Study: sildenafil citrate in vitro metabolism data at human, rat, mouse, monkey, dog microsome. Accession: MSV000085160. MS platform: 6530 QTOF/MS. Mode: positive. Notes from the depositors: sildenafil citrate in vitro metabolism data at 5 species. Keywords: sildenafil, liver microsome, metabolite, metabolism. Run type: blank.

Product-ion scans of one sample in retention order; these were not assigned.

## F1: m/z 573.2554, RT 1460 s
[114.0598,11]
[253.1049,16]
[271.1176,52]
[272.1244,11]
[289.1324,8]
[325.1234,14]
[343.1366,334]
[344.1379,57]
[391.3233,7]
[404.0292,11]
[429.2129,13]
[485.1980,22]
[501.2318,149]
[502.2307,36]
[503.2431,12]
[573.2526,1000]

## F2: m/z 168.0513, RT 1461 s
[100.9585,692]
[102.9511,615]
[104.9910,172]
[108.9607,1000]
[125.8300,122]

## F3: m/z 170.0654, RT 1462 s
[102.9545,1000]
[129.9661,266]
[133.8373,210]
[166.0323,160]

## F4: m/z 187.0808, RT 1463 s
[100.9580,416]
[101.9571,549]
[102.0328,146]
[102.9567,1000]
[102.9896,103]
[112.9691,397]
[115.9187,78]
[117.0598,337]
[122.9482,499]
[128.9624,325]
[132.8993,310]
[144.9386,951]
[160.9499,115]
[180.1338,79]

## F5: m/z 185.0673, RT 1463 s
[100.9597,1000]
[101.1073,34]
[105.0187,67]
[106.0671,261]
[110.9624,96]
[120.9508,203]
[126.9325,128]
[128.0545,198]
[129.0566,133]
[132.9676,269]
[133.0438,33]
[140.9293,140]
[161.9341,111]
[161.9664,70]
[162.9146,243]

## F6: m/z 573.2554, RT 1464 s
[140.0424,7]
[253.1080,19]
[271.1114,40]
[289.1331,8]
[341.1118,9]
[343.1358,297]
[343.3655,6]
[344.1351,42]
[345.1359,19]
[413.1817,12]
[413.3145,7]
[424.0043,12]
[429.8018,6]
[438.8122,10]
[442.7811,7]
[456.8136,8]
[457.2161,8]
[485.1982,23]
[501.2277,147]
[502.2336,39]
[503.2382,12]
[573.2523,1000]

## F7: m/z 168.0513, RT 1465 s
[102.9668,63]
[103.0162,226]
[111.0165,91]
[113.0052,64]
[114.9040,44]
[116.1497,37]
[119.0868,162]
[120.9466,196]
[124.9507,315]
[126.0400,120]
[128.9599,164]
[129.9697,1000]
[130.0359,42]
[131.9088,130]
[144.9281,117]

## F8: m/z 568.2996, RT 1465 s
[100.0468,1000]
[100.1124,27]
[101.0473,169]
[117.0571,36]
[123.0400,32]
[209.1255,50]
[219.0844,30]
[268.9472,35]
[283.9365,40]
[379.3699,41]
[385.8656,45]
[386.8466,49]
[402.3298,38]
[409.8242,38]
[420.8899,30]
[432.7870,40]
[432.8495,46]
[443.3551,42]
[447.8842,26]
[448.7869,63]
[450.4501,27]
[464.8034,103]

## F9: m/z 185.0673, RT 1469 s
[100.9576,1000]
[111.0767,59]
[112.0198,35]
[116.9664,241]
[122.9554,47]
[135.9854,78]
[136.9803,36]
[142.9312,269]
[143.9315,130]
[165.0644,83]
[169.0725,166]
[173.8739,37]
[174.9551,33]

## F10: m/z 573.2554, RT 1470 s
[101.0463,7]
[173.0596,7]
[253.1021,17]
[271.1133,35]
[289.1282,16]
[325.1244,15]
[343.1371,290]
[344.1398,55]
[345.1467,12]
[353.0137,7]
[413.1940,10]
[429.2115,14]
[440.7928,7]
[452.8429,9]
[477.7682,9]
[485.1978,20]
[486.2053,9]
[493.8073,8]
[501.2300,141]
[502.2389,26]
[503.2437,9]
[573.2524,1000]

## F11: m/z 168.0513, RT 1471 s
[102.9397,594]
[108.9624,678]
[114.9665,339]
[115.0483,573]
[121.9529,193]
[124.9280,82]
[125.9808,148]
[135.8423,94]
[162.9095,1000]
[165.8625,156]

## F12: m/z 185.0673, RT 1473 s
[100.9547,651]
[102.9378,258]
[102.9709,74]
[104.9544,248]
[106.8641,95]
[120.9582,175]
[122.9411,318]
[124.9578,1000]
[126.9371,560]
[129.9648,278]
[130.9627,442]
[143.9484,349]

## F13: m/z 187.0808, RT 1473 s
[100.9578,1000]
[101.9518,824]
[103.9494,354]
[104.0046,401]
[105.9908,154]
[112.0382,89]
[112.0721,266]
[116.9712,476]
[118.0865,87]
[122.9423,625]
[123.0212,194]
[130.9531,988]
[132.0839,232]
[132.9625,185]
[140.0570,159]
[142.9182,896]
[143.0733,327]
[144.9203,656]
[160.9129,112]
[162.9271,394]
[164.8211,102]

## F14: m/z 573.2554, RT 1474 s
[253.1043,8]
[269.0849,7]
[271.1151,44]
[325.1216,14]
[343.1363,321]
[344.1394,70]
[394.3831,10]
[394.8507,7]
[401.4199,11]
[404.9578,11]
[421.8394,8]
[427.0915,8]
[428.8183,8]
[429.2112,10]
[485.1994,15]
[486.2125,9]
[501.2317,165]
[502.2356,58]
[573.2539,1000]

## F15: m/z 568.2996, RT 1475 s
[100.0472,1000]
[101.0514,117]
[137.0655,46]
[230.9529,74]
[281.1379,45]
[313.8955,63]
[337.9987,77]
[353.8789,59]
[368.2947,45]
[372.8356,49]
[373.0927,92]
[389.7798,62]
[395.8171,115]
[429.0880,94]
[430.8622,56]
[444.8208,51]
[464.8082,48]
[474.3129,105]
[489.8624,64]
[490.2384,59]
[495.8333,75]
[516.2684,45]

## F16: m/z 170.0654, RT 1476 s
[102.9491,1000]
[104.9590,277]
[114.0927,86]
[122.9559,162]
[127.0578,44]
[141.8680,41]
[150.0847,39]
[160.1127,41]

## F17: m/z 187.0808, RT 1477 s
[100.9590,397]
[101.0116,89]
[102.0250,1000]
[102.1411,92]
[103.0490,102]
[103.1167,152]
[103.9101,474]
[103.9545,203]
[104.9527,544]
[105.0745,367]
[109.9628,965]
[110.0874,100]
[118.0673,794]
[122.9447,707]
[123.1086,133]
[123.9349,423]
[128.9544,604]
[131.8952,287]
[144.9321,706]
[144.9669,186]
[160.9429,193]
[173.8976,335]

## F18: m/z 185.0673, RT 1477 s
[100.9591,1000]
[101.0178,66]
[102.0918,245]
[102.1190,49]
[102.9512,695]
[106.0384,194]
[106.9290,212]
[111.9481,104]
[122.9422,105]
[124.9561,109]
[125.9360,174]
[131.1046,101]
[131.1333,74]
[131.9578,45]
[136.9023,453]
[140.0794,169]
[142.9357,133]
[149.1593,45]

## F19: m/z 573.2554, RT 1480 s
[223.0945,11]
[253.0995,19]
[271.1157,68]
[289.1321,11]
[325.1232,16]
[334.7367,12]
[343.1365,338]
[344.1432,49]
[345.1447,20]
[361.8534,7]
[413.1858,10]
[437.7952,7]
[456.8003,7]
[457.2002,11]
[475.2197,9]
[485.2000,10]
[486.1991,9]
[501.2292,147]
[502.2363,44]
[503.2454,11]
[573.2537,1000]

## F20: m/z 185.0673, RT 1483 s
[100.0403,64]
[100.9596,1000]
[102.8914,168]
[102.9600,42]
[103.9471,154]
[105.9584,198]
[106.0083,46]
[120.9478,216]
[122.9571,249]
[124.9485,46]
[134.8959,247]
[141.0049,40]
[154.0615,43]
[156.0811,84]
[158.1774,96]
[173.8994,75]

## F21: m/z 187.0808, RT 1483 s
[100.9118,291]
[100.9566,714]
[102.9534,101]
[103.9607,135]
[104.9732,118]
[105.9559,136]
[106.0673,499]
[112.0051,131]
[113.1371,76]
[116.9692,347]
[121.9469,444]
[131.0773,270]
[134.9071,1000]
[141.0352,405]
[156.0746,329]
[162.9402,215]

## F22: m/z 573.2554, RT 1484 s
[212.9173,7]
[253.0952,15]
[271.1211,20]
[343.1375,347]
[344.1421,83]
[345.1446,12]
[358.1604,7]
[371.8433,9]
[431.9105,13]
[439.0893,17]
[457.2048,10]
[485.1971,23]
[501.2320,157]
[502.2361,24]
[503.2306,10]
[518.2136,10]
[573.2540,1000]

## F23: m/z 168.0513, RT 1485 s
[102.9552,258]
[120.9674,1000]
[122.9326,357]
[124.9561,465]
[125.0035,66]
[129.9648,179]
[130.9526,58]

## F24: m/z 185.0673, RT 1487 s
[100.9527,754]
[101.9599,135]
[102.0178,160]
[106.9597,377]
[120.9526,670]
[120.9969,202]
[127.8873,511]
[127.9220,96]
[128.9632,268]
[129.9588,376]
[141.0082,214]
[142.9289,1000]
[144.9352,375]
[146.8892,119]
[156.9559,101]
[157.0865,229]
[168.9182,307]
[177.0785,89]

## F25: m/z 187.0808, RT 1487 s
[101.9571,552]
[102.0871,136]
[102.9555,973]
[105.0107,344]
[108.9259,460]
[108.9758,131]
[114.0144,142]
[116.9272,363]
[121.8891,190]
[130.9540,634]
[157.8785,1000]
[158.1717,136]
[166.9965,147]
[167.0699,99]
[180.9280,692]
[181.0901,97]

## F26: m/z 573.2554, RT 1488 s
[117.0906,11]
[243.9037,10]
[253.1081,9]
[271.1161,32]
[325.1318,18]
[343.1391,314]
[344.1474,52]
[345.1379,15]
[369.8207,11]
[388.3433,10]
[396.3648,14]
[413.1751,17]
[413.9857,8]
[421.8187,13]
[426.2428,14]
[429.2090,9]
[438.8053,28]
[485.1910,16]
[501.2330,125]
[502.2326,55]
[503.2433,11]
[573.2552,1000]

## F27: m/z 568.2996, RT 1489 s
[100.0472,1000]
[101.0458,169]
[117.0505,53]
[138.9712,53]
[143.0653,67]
[149.9921,67]
[216.9375,96]
[237.0879,86]
[238.9521,46]
[243.9216,56]
[325.3434,66]
[354.9034,45]
[372.3289,50]
[380.8294,69]
[390.8724,52]
[402.3228,105]
[430.8031,53]
[437.8044,46]
[438.3125,46]
[441.7962,71]
[451.7692,76]
[456.2818,44]

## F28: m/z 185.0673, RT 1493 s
[100.9586,1000]
[101.0211,73]
[101.9606,132]
[103.9521,99]
[103.9748,80]
[108.9513,108]
[119.9550,480]
[122.9400,236]
[124.9349,275]
[129.9284,343]
[134.9609,365]
[140.9348,135]
[143.9218,254]
[143.9647,163]
[159.9413,54]

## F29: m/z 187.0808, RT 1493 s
[100.1158,72]
[100.9558,144]
[100.9934,49]
[102.9429,1000]
[107.0776,84]
[115.9217,94]
[116.9700,243]
[120.9706,163]
[126.9172,206]
[133.1029,62]
[140.9292,374]
[146.9180,201]
[147.1874,49]
[160.9255,199]
[162.9371,134]
[171.8667,48]
[182.8010,133]

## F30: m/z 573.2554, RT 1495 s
[129.0950,10]
[146.0664,12]
[169.0900,7]
[218.0644,9]
[253.1048,17]
[271.1156,64]
[316.3880,16]
[325.1230,14]
[343.1368,311]
[344.1414,54]
[345.1351,7]
[352.9052,7]
[416.8561,9]
[429.8242,7]
[441.8407,7]
[457.1978,11]
[485.2081,29]
[486.2022,11]
[501.2340,147]
[502.2421,28]
[530.2184,9]
[573.2540,1000]

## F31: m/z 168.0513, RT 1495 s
[100.9614,1000]
[101.9570,367]
[102.9525,176]
[105.0651,496]
[108.0331,92]
[108.0797,176]
[108.1361,79]
[108.9620,286]
[122.9343,273]
[126.9889,70]
[160.9193,362]

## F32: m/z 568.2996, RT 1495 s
[100.0476,1000]
[101.0489,103]
[141.0505,62]
[143.0717,75]
[170.9661,49]
[214.9124,54]
[305.0062,67]
[377.8070,46]
[380.8436,49]
[386.8349,84]
[394.2936,104]
[398.8466,92]
[403.2970,52]
[405.3369,50]
[408.3404,90]
[416.8242,91]
[433.8530,72]
[436.8006,45]
[443.8411,55]
[444.7722,64]
[463.7834,51]
[510.7570,62]

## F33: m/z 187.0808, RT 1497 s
[100.9590,662]
[101.0851,75]
[103.0002,491]
[103.9566,560]
[108.9623,444]
[109.0233,107]
[123.1384,203]
[133.0482,1000]
[134.9538,376]
[144.9200,109]
[144.9518,218]
[153.9367,74]
[154.9262,177]
[155.9453,75]
[182.9011,160]

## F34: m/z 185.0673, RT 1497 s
[100.9545,1000]
[101.1103,126]
[101.9520,259]
[102.9483,179]
[109.1057,171]
[110.9741,89]
[112.9800,48]
[120.9515,284]
[123.9399,48]
[124.9377,110]
[126.9415,84]
[128.9567,406]
[131.9605,206]
[132.0887,59]
[142.9204,165]
[142.9769,75]
[144.9493,143]
[160.1852,47]
[161.8739,50]
[162.9181,103]
[169.9296,242]
[172.8240,55]

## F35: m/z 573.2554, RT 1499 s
[253.1116,11]
[271.1171,47]
[289.1268,9]
[343.1360,292]
[344.1419,74]
[345.1371,8]
[346.1481,7]
[351.7645,10]
[373.3557,8]
[398.8211,8]
[419.7819,7]
[419.8317,9]
[423.2737,7]
[423.8276,8]
[429.2162,9]
[458.2036,9]
[474.7636,7]
[485.1967,28]
[501.2336,159]
[502.2306,24]
[503.2387,11]
[573.2547,1000]

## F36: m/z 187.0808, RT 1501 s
[100.9655,1000]
[102.9483,93]
[102.9920,278]
[103.9565,213]
[104.9717,362]
[105.0249,358]
[105.9547,245]
[106.9979,152]
[112.9629,81]
[113.0090,78]
[131.9008,49]
[132.9676,122]
[136.1597,43]
[152.9317,180]

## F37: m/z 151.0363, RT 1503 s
[100.9558,1000]
[115.0517,90]
[129.9782,86]
[135.8974,89]
[146.0652,97]

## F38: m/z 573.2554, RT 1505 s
[253.1002,11]
[271.1183,39]
[325.1278,11]
[343.1366,307]
[344.1412,73]
[345.1471,11]
[348.3791,12]
[361.8219,7]
[376.1351,12]
[415.8143,8]
[418.8149,16]
[436.7976,8]
[438.7968,8]
[456.8033,10]
[457.1996,16]
[485.1991,19]
[501.2329,151]
[502.2335,51]
[503.2395,16]
[519.2390,8]
[530.2126,10]
[573.2543,1000]

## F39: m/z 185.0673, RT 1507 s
[100.9621,1000]
[103.0059,204]
[104.1216,289]
[104.9210,121]
[112.9232,331]
[120.9509,312]
[122.9485,516]
[127.0580,124]
[128.9574,439]
[139.0522,551]
[146.9900,229]
[155.9034,124]
[166.9270,595]
[173.1490,267]

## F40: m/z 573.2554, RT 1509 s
[133.0817,8]
[271.1142,37]
[289.0993,8]
[325.1221,16]
[343.1374,296]
[344.1390,71]
[345.1322,13]
[376.0120,10]
[377.8006,9]
[396.8127,10]
[401.8424,9]
[411.1212,8]
[430.2911,14]
[434.8662,8]
[436.8264,11]
[436.8838,7]
[457.1987,9]
[485.1990,23]
[501.2309,166]
[502.2393,45]
[503.2403,19]
[573.2527,1000]

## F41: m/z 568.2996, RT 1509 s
[100.0472,1000]
[100.1255,45]
[101.0489,121]
[108.9612,77]
[143.0676,102]
[182.0607,36]
[205.0831,55]
[348.8423,37]
[359.3250,35]
[360.8381,92]
[372.3075,43]
[395.8079,39]
[396.8605,55]
[404.8111,114]
[409.3084,43]
[411.2957,35]
[421.1114,42]
[425.3000,33]
[444.4080,53]
[448.8101,41]
[450.3130,38]
[476.8485,48]

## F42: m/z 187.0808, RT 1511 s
[100.9287,514]
[100.9610,1000]
[102.9444,287]
[102.9930,62]
[103.9539,76]
[108.9629,637]
[112.9667,222]
[123.9321,515]
[124.9743,122]
[126.9516,241]
[127.9357,239]
[132.9559,94]
[134.0432,293]
[144.9244,142]
[184.9147,62]

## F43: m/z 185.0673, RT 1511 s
[100.9620,453]
[102.9430,1000]
[103.0676,52]
[104.9264,116]
[113.8459,30]
[113.8624,27]
[122.9493,360]
[127.0903,30]
[137.9049,290]
[142.9160,224]
[147.0059,30]
[150.9583,38]

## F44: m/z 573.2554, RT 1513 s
[173.0584,8]
[253.1030,8]
[271.1155,37]
[314.8919,8]
[325.1384,13]
[326.1230,12]
[343.1369,340]
[344.1454,47]
[385.8226,8]
[386.9146,7]
[390.8562,7]
[415.7919,7]
[423.8076,8]
[457.2108,10]
[485.2014,11]
[487.2735,8]
[501.2315,158]
[502.2339,33]
[503.2289,16]
[573.2517,1000]

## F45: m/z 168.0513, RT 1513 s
[100.0147,231]
[102.9588,1000]
[113.9796,275]
[117.0924,173]
[120.0232,182]
[130.9140,500]
[141.9235,656]
[151.0589,174]
[154.9899,192]

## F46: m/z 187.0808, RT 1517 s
[100.9574,1000]
[102.9438,84]
[122.9502,170]
[127.0232,192]
[128.9505,131]
[132.1120,59]
[140.9076,174]
[140.9525,45]
[145.0768,125]
[145.9327,45]
[154.8687,40]
[162.9312,83]

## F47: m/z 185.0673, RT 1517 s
[100.9548,1000]
[102.9299,111]
[104.9218,285]
[106.9625,168]
[120.9545,151]
[139.9234,366]
[141.9288,450]
[143.9792,484]
[145.1048,60]
[156.8777,49]
[168.9413,195]

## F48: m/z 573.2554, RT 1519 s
[227.0860,8]
[253.1035,16]
[271.1169,26]
[272.1205,14]
[325.1244,13]
[343.1391,271]
[344.1424,49]
[345.1325,11]
[349.3625,8]
[371.9273,8]
[384.9095,17]
[388.8161,10]
[394.2170,12]
[429.2073,8]
[450.3080,11]
[457.1992,14]
[468.2111,11]
[485.2063,8]
[501.2315,140]
[502.2400,27]
[503.2323,13]
[573.2542,1000]

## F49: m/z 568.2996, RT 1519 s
[100.0480,1000]
[101.0517,124]
[140.0330,67]
[250.9603,51]
[294.9423,75]
[303.9372,48]
[339.8806,46]
[350.9788,94]
[357.7878,51]
[370.8270,69]
[372.8651,63]
[380.8548,59]
[382.4244,91]
[397.9659,50]
[398.2836,67]
[398.9042,56]
[426.9000,143]
[440.7812,63]
[440.8672,47]
[446.8149,132]
[471.7625,54]
[505.1972,60]

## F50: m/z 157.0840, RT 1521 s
[102.9532,1000]
[104.2020,222]
[112.7300,231]
[126.0551,666]
[145.5510,216]

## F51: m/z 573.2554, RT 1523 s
[181.0881,8]
[253.1005,11]
[269.0837,13]
[271.1154,31]
[325.1275,17]
[343.1375,300]
[344.1394,44]
[379.9088,11]
[396.8911,8]
[397.8412,10]
[413.1781,7]
[422.8330,9]
[424.8284,11]
[432.3409,10]
[458.2108,8]
[479.8610,11]
[485.1983,11]
[501.2292,108]
[502.2294,80]
[503.2348,8]
[522.3069,32]
[573.2514,1000]

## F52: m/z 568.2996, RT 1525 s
[100.0474,1000]
[101.0523,77]
[111.0378,41]
[123.0403,114]
[217.0855,52]
[239.0865,45]
[258.8917,52]
[270.8470,70]
[270.9341,53]
[286.9142,44]
[352.8880,54]
[358.8604,41]
[390.3902,49]
[390.8015,43]
[392.8961,63]
[394.8216,51]
[395.3592,51]
[409.2886,107]
[411.4075,80]
[416.3277,48]
[446.8313,45]
[456.7879,87]

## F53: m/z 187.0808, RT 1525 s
[100.9541,1000]
[101.0217,853]
[102.9676,186]
[103.0309,456]
[104.9418,495]
[105.0256,279]
[122.9325,178]
[122.9680,148]
[125.8422,159]
[128.9631,526]
[130.9563,153]
[131.9235,119]
[131.9572,150]
[137.8335,101]
[140.9289,455]
[140.9640,120]
[142.9277,134]
[144.9244,258]
[176.8637,456]

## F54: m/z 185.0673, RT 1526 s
[100.9274,514]
[100.9506,399]
[101.0018,262]
[102.0926,497]
[102.9414,363]
[104.9682,98]
[105.0276,190]
[108.9609,142]
[111.0521,77]
[112.0040,375]
[117.0510,499]
[120.9501,695]
[122.9443,208]
[124.9543,403]
[126.9390,437]
[128.9630,1000]
[130.0686,407]
[130.9561,153]
[142.0672,163]
[157.0073,118]
[176.8697,84]

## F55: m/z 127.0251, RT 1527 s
[103.0558,1000]
[105.0329,404]
[108.9752,92]
[109.4238,92]

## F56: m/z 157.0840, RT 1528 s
[100.9677,303]
[102.9512,834]
[115.0494,1000]
[122.9669,454]
[137.0885,86]
[146.8903,147]

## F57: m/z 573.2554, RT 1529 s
[172.9553,11]
[197.0781,14]
[271.1161,37]
[272.1185,12]
[300.9049,11]
[326.1254,13]
[343.1360,312]
[344.1412,84]
[385.3083,15]
[398.8949,10]
[403.1718,10]
[405.9596,13]
[409.8116,11]
[423.4917,13]
[431.4373,14]
[448.8635,13]
[465.1063,14]
[475.7721,13]
[485.1903,26]
[501.2287,158]
[502.2285,20]
[573.2550,1000]

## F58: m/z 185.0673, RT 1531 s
[100.9636,281]
[101.9663,145]
[102.9443,1000]
[103.9502,350]
[104.0557,279]
[104.0952,72]
[107.9613,272]
[116.9186,72]
[119.9330,66]
[120.9547,157]
[122.9420,162]
[123.0183,338]
[128.9194,150]
[128.9552,168]
[130.1544,162]
[142.9330,454]
[157.0144,253]
[163.9412,130]
[165.2009,91]

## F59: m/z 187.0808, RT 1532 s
[100.9536,153]
[102.9613,64]
[103.9544,1000]
[104.9660,147]
[105.0271,98]
[105.1384,267]
[114.9025,176]
[126.9852,59]
[128.9608,70]
[132.9653,217]
[132.9977,91]
[142.9322,386]
[160.9398,105]
[179.1528,56]

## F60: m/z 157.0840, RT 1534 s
[102.9516,361]
[104.9697,1000]
[105.0293,301]
[108.0112,81]
[114.0024,404]
[120.9697,151]
[121.8568,142]
[122.9471,533]
[142.8586,68]
[145.0501,98]

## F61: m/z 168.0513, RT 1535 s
[108.9254,1000]
[112.9484,123]
[129.9652,185]
[134.8932,343]
[142.8515,114]
[144.0099,134]

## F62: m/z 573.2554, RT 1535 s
[253.1024,19]
[270.9446,8]
[271.1136,51]
[325.1232,13]
[326.1307,8]
[343.1372,283]
[344.1423,72]
[345.1428,30]
[372.1555,8]
[379.3606,9]
[384.8618,11]
[388.8391,8]
[394.8009,14]
[400.8228,9]
[413.1681,11]
[457.1966,8]
[469.3099,10]
[485.1927,19]
[501.2352,164]
[502.2370,61]
[503.2202,8]
[573.2551,1000]

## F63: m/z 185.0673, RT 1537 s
[100.9548,1000]
[101.8713,106]
[101.9645,194]
[104.9643,110]
[109.0140,78]
[110.9601,85]
[138.9573,223]
[143.9289,197]
[146.9239,61]
[156.0250,53]
[163.8721,48]
[180.9507,54]
